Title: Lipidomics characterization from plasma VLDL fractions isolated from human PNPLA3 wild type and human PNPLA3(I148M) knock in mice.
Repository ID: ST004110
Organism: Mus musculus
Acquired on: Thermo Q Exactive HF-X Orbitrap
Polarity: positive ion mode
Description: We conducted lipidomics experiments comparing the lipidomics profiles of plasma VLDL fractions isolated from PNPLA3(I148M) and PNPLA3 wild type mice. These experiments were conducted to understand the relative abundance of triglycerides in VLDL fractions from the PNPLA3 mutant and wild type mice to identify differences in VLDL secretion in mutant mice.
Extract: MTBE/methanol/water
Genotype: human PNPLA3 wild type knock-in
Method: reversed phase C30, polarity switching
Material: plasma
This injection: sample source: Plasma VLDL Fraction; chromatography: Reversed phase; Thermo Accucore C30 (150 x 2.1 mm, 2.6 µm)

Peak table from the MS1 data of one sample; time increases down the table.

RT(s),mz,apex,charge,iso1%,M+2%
121,300.2898,1.0e5,-,-,-
123,475.4472,3.9e5,1,35,-
123,620.4375,1.8e5,1,33,-
124,576.4113,2.5e5,1,36,-
125,532.3850,2.5e5,1,45,-
126,488.3585,2.6e5,1,37,-
126,273.1848,1.3e5,-,-,-
126,484.3846,1.0e5,-,-,-
127,457.4173,1.1e5,-,-,-
128,444.3321,2.1e5,-,-,-
128,308.2794,1.3e5,-,-,-
131,400.3058,1.5e5,-,-,-
131,440.3584,1.1e5,-,-,-
132,501.4628,3.3e5,1,38,-
132,258.2792,1.6e5,-,-,-
133,332.3311,1.7e5,-,-,-
134,247.2267,1.1e5,-,-,-
134,445.4001,1.0e5,-,-,-
137,269.2088,2.1e5,-,-,-
137,343.3682,1.5e5,-,-,-
138,264.2533,9.9e4,-,-,-
139,448.2906,1.0e5,-,-,-
144,290.0745,1.3e5,-,-,-
148,369.3839,1.5e5,-,-,-
148,329.2108,2.1e5,-,-,-
149,445.4366,3.2e5,1,37,-
150,520.3386,1.4e5,1,36,-
151,215.2199,1.6e5,-,-,-
151,429.4052,1.4e5,-,-,-
152,414.4137,2.3e5,-,-,-
153,289.2374,1.4e5,-,-,-
154,311.2190,1.6e5,-,-,-
154,482.3246,1.5e5,-,-,-
155,306.2636,1.6e5,-,-,-
158,283.2632,1.1e5,-,-,-
160,458.3478,9.9e4,-,-,-
162,293.2473,4.0e5,1,21,-
162,315.2294,2.5e5,1,20,-
162,441.9998,1.4e5,-,-,-
163,275.2369,1.6e5,-,-,-
163,455.4206,1.2e5,-,-,-
163,316.2636,1.1e5,-,-,-
164,266.2841,1.9e5,-,-,-
166,228.2322,4.1e5,1,14,-
170,284.3310,2.7e5,1,20,-
174,427.2454,1.3e5,1,39,-
175,398.9942,1.0e5,-,-,-
176,503.4783,2.9e5,1,34,-
176,422.2899,1.1e5,-,-,-
177,286.3102,4.2e5,1,20,-
178,619.4440,1.8e5,-,-,-
178,480.1573,1.3e5,-,-,-
189,242.2841,1.9e5,-,-,-
189,312.3258,3.0e5,1,21,-
192,485.4676,1.1e5,-,-,-
193,380.9470,1.4e5,-,-,-
193,456.8846,1.1e5,-,-,-
195,311.2555,2.0e5,-,-,-
196,427.2454,1.2e5,-,-,-
198,529.3618,1.1e5,-,-,-
200,551.3814,4.5e5,1,30,-
200,469.3136,3.5e5,1,28,-
201,242.2478,1.3e5,-,-,-
201,448.3375,1.1e5,-,-,-
201,371.3996,1.0e5,-,-,-
204,676.4999,1.0e5,-,-,-
206,632.4740,2.6e5,1,40,-
207,292.2845,1.0e5,-,-,-
208,297.2401,2.5e5,-,-,-
209,486.3460,1.2e5,-,-,-
212,420.3321,3.9e5,1,30,-
212,270.2790,1.3e5,-,-,-
213,425.2873,4.0e5,1,30,-
215,483.3681,1.1e5,-,-,-
217,439.3417,3.0e5,1,28,-
218,637.3058,3.4e5,1,30,-
218,352.2846,1.5e5,-,-,-
218,697.3635,9.9e4,-,-,-
219,461.3239,1.6e5,-,-,-
220,395.3156,1.3e5,-,-,-
221,417.2975,3.8e5,1,29,-
221,339.2523,1.1e5,-,-,-
223,470.3508,1.1e5,-,-,-
252,371.1012,2.5e5,-,-,-
252,555.1767,1.9e5,-,-,-
252,299.2581,1.6e5,-,-,-
252,368.4251,1.4e5,-,-,-
252,425.2668,1.2e5,-,-,-
253,407.2555,1.5e5,-,-,-
253,447.2486,1.5e5,-,-,-
259,554.1763,3.6e5,-,-,-
259,559.1318,1.0e5,-,-,-
261,556.1740,1.3e5,-,-,-
265,314.3416,2.8e5,1,23,-
272,328.2845,1.2e5,-,-,-
281,650.4395,1.6e5,1,41,-
282,270.3155,1.8e5,-,-,-
285,529.3996,3.0e5,-,-,-
285,201.0083,1.1e5,-,-,-
286,256.0867,1.1e5,-,-,-
